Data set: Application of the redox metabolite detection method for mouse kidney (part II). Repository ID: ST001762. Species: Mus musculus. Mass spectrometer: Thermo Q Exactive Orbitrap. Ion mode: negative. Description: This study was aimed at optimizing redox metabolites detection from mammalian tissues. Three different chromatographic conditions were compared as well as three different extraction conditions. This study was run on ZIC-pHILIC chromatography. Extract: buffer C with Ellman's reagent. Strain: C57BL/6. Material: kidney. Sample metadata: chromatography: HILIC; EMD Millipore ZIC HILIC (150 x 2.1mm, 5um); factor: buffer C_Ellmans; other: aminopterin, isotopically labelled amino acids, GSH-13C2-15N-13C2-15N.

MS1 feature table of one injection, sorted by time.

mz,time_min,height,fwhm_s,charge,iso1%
392.102,3.02,9.2e4,4,-,-
322.878,3.02,9.2e4,6,-,-
320.880,3.02,8.9e4,7,-,-
404.761,3.02,8.8e4,4,-,-
508.892,3.02,7.7e4,4,-,-
410.975,3.02,7.5e4,4,-,-
222.027,3.02,7.2e4,4,-,-
465.304,3.02,6.9e4,4,-,-
241.145,3.02,6.7e4,6,-,-
122.995,3.05,8.5e5,66,-,-
179.989,3.05,6.1e5,65,-,-
123.902,3.05,2.8e5,19,-,-
188.093,3.05,2.6e5,25,-,-
175.025,3.05,2.0e5,16,-,-
417.119,3.05,1.4e5,19,-,-
194.869,3.05,1.1e5,6,-,-
105.021,3.05,9.7e4,9,-,-
273.091,3.05,8.6e4,4,-,-
254.059,3.05,7.2e4,4,-,-
468.953,3.07,4.8e5,18,-,-
378.988,3.07,2.7e5,14,-,-
201.113,3.07,2.6e5,19,-,-
179.003,3.07,2.1e5,13,-,-
810.533,3.07,1.7e5,6,-,-
132.929,3.07,1.6e5,16,-,-
205.160,3.07,1.5e5,7,-,-
180.999,3.07,1.5e5,12,-,-
171.066,3.07,1.4e5,13,-,-
116.934,3.07,1.3e5,7,-,-
292.975,3.07,1.3e5,9,-,-
262.153,3.07,1.3e5,10,-,-
894.591,3.07,1.2e5,10,-,-
513.666,3.07,9.4e4,4,-,-
673.485,3.07,9.2e4,4,-,-
635.162,3.07,8.9e4,6,-,-
822.583,3.07,8.6e4,12,-,-
480.309,3.07,8.6e4,4,-,-
242.220,3.07,8.0e4,4,-,-
484.927,3.07,7.2e4,4,-,-
257.981,3.07,7.0e4,4,-,-
416.194,3.07,6.8e4,7,-,-
293.151,3.07,6.5e4,4,-,-
150.998,3.09,1.7e5,53,-,-
270.251,3.09,6.8e4,4,-,-
229.144,3.09,6.5e4,4,-,-
124.994,3.12,3.5e5,10,-,-
111.009,3.12,2.6e5,25,-,-
122.033,3.12,1.8e5,15,-,-
262.974,3.12,1.4e5,23,-,-
154.015,3.12,1.2e5,10,-,-
238.977,3.12,8.0e4,6,-,-
221.155,3.12,7.9e4,4,-,-
322.938,3.12,7.4e4,12,-,-
178.984,3.14,6.3e5,13,-,-
133.994,3.14,4.4e5,66,-,-
137.036,3.14,2.4e5,12,-,-
97.983,3.14,2.3e5,37,-,-
306.964,3.14,2.2e5,32,-,-
284.956,3.14,1.3e5,24,-,-
140.978,3.14,1.3e5,6,-,-
161.046,3.14,1.1e5,15,-,-
224.083,3.14,9.8e4,4,-,-
287.997,3.14,9.4e4,7,-,-
446.938,3.14,9.2e4,22,-,-
543.129,3.14,8.2e4,13,-,-
230.997,3.14,8.1e4,4,-,-
384.969,3.14,8.0e4,4,-,-
418.209,3.14,7.3e4,4,-,-
254.013,3.14,7.0e4,3,-,-
318.998,3.14,7.0e4,4,-,-
365.951,3.14,6.9e4,9,-,-
324.949,3.14,6.8e4,6,-,-
125.036,3.17,6.5e5,15,-,-
146.028,3.17,4.7e5,10,-,-
465.072,3.17,1.9e5,9,1,32
165.992,3.17,1.6e5,6,-,-
96.970,3.17,1.3e5,13,-,-
525.664,3.17,1.0e5,4,-,-
222.971,3.17,9.6e4,4,-,-
130.017,3.17,9.3e4,7,-,-
222.973,3.17,8.0e4,4,-,-
480.891,3.17,7.2e4,12,-,-
229.144,3.17,6.7e4,4,-,-
276.667,3.17,6.5e4,6,-,-
122.968,3.19,2.2e5,50,-,-
284.163,3.19,1.8e5,9,-,-
123.999,3.19,1.4e5,25,-,-
447.003,3.19,1.4e5,10,-,-
223.028,3.19,9.3e4,4,-,-
398.002,3.19,8.7e4,15,-,-
286.919,3.19,8.5e4,4,-,-
201.124,3.19,8.3e4,6,-,-
321.984,3.19,7.6e4,4,-,-
223.134,3.19,6.9e4,6,-,-
362.074,3.19,6.5e4,4,-,-
167.989,3.22,8.1e5,20,-,-
152.971,3.22,7.0e5,25,-,-
320.973,3.22,4.5e5,14,-,-
123.009,3.22,3.9e5,6,-,-
182.484,3.22,3.8e5,18,-,-
204.976,3.22,3.2e5,10,-,-
260.150,3.22,2.3e5,11,-,-
144.975,3.22,2.3e5,26,-,-
75.009,3.22,1.5e5,6,-,-
462.900,3.22,1.2e5,9,-,-
90.971,3.22,1.1e5,16,-,-
102.056,3.22,1.0e5,7,-,-
333.013,3.22,9.7e4,4,-,-
306.008,3.22,8.5e4,4,-,-
237.052,3.22,8.2e4,3,-,-
252.088,3.22,7.4e4,3,-,-
241.144,3.22,7.1e4,4,-,-
461.908,3.24,2.7e5,19,-,-
150.986,3.24,8.2e5,20,-,-
168.966,3.24,2.5e5,22,-,-
121.998,3.24,1.7e5,10,-,-
105.022,3.24,1.6e5,6,-,-
143.071,3.24,1.6e5,25,-,-
189.113,3.24,1.5e5,15,-,-
327.072,3.24,1.3e5,10,-,-
255.160,3.24,1.3e5,12,-,-
239.140,3.24,1.1e5,4,-,-
417.097,3.24,1.0e5,4,-,-
308.099,3.24,7.2e4,4,-,-
185.960,3.27,7.8e5,6,-,-
396.999,3.27,6.9e5,19,-,-
135.971,3.27,4.7e5,56,-,-
180.996,3.27,3.6e5,63,-,-
99.009,3.27,2.6e5,15,-,-
145.070,3.27,1.4e5,9,-,-
383.976,3.27,1.0e5,3,-,-
500.921,3.27,9.5e4,3,-,-
225.981,3.27,8.9e4,4,-,-
146.028,3.29,6.7e5,12,-,-
95.980,3.29,5.9e5,116,-,-
216.933,3.29,3.2e5,18,-,-
321.965,3.29,3.2e5,6,-,-
162.993,3.29,1.9e5,35,-,-
128.035,3.29,1.9e5,20,-,-
392.986,3.29,1.7e5,18,-,-
321.156,3.29,1.7e5,19,-,-
490.881,3.29,1.2e5,16,-,-
297.047,3.29,1.2e5,4,-,-
263.954,3.29,9.2e4,4,-,-
257.240,3.29,9.0e4,7,-,-
258.977,3.29,8.8e4,7,-,-
375.939,3.29,8.1e4,4,-,-
167.994,3.31,5.4e5,17,-,-
264.160,3.31,2.4e5,7,-,-
131.035,3.31,1.7e5,7,-,-
404.929,3.31,1.2e5,10,-,-
392.102,3.31,1.0e5,3,-,-
321.974,3.31,9.0e4,6,-,-
488.911,3.31,8.3e4,10,-,-
404.193,3.33,8.6e5,19,1,27
213.012,3.34,5.1e5,15,-,-
151.963,3.34,4.5e5,25,-,-
108.975,3.34,3.4e5,6,-,-
141.955,3.34,3.3e5,12,-,-
231.950,3.34,2.7e5,6,-,-
248.079,3.34,2.3e5,12,-,-
235.170,3.34,2.2e5,4,-,-
449.922,3.34,2.1e5,10,-,-
253.145,3.34,1.3e5,6,-,-
254.220,3.34,1.2e5,4,-,-
152.982,3.36,5.5e5,6,-,-
151.051,3.36,4.0e5,9,-,-
339.961,3.36,3.3e5,10,-,-
155.988,3.36,3.1e5,6,-,-
96.999,3.36,3.0e5,53,-,-
151.999,3.36,2.4e5,10,-,-
154.996,3.36,2.0e5,6,-,-
225.149,3.36,9.4e4,4,-,-
134.047,3.39,8.6e5,15,-,-
854.888,3.39,6.3e5,10,-,-
260.923,3.39,6.2e5,20,-,-
95.014,3.39,4.9e5,13,-,-
340.953,3.39,3.3e5,11,-,-
151.040,3.39,2.7e5,9,-,-
169.014,3.39,2.7e5,12,-,-
856.884,3.39,2.6e5,7,-,-
464.893,3.39,2.1e5,9,-,-
269.050,3.39,1.7e5,9,-,-
297.047,3.39,1.3e5,3,-,-
384.943,3.41,1.7e5,7,-,-
261.958,3.41,8.8e5,14,1,18
184.970,3.41,8.5e5,12,-,-
129.019,3.41,6.5e5,31,-,-
213.963,3.41,4.8e5,10,-,-
137.036,3.41,3.0e5,7,-,-
231.077,3.41,2.9e5,13,-,-
185.112,3.41,2.7e5,9,-,-
415.100,3.41,2.7e5,13,-,-
339.200,3.41,2.5e5,7,-,-
111.986,3.41,2.5e5,9,-,-
427.910,3.41,1.7e5,9,-,-
114.968,3.44,8.4e5,17,-,-
170.958,3.44,7.9e5,13,-,-
190.970,3.44,7.1e5,12,-,-
183.066,3.44,5.7e5,13,-,-
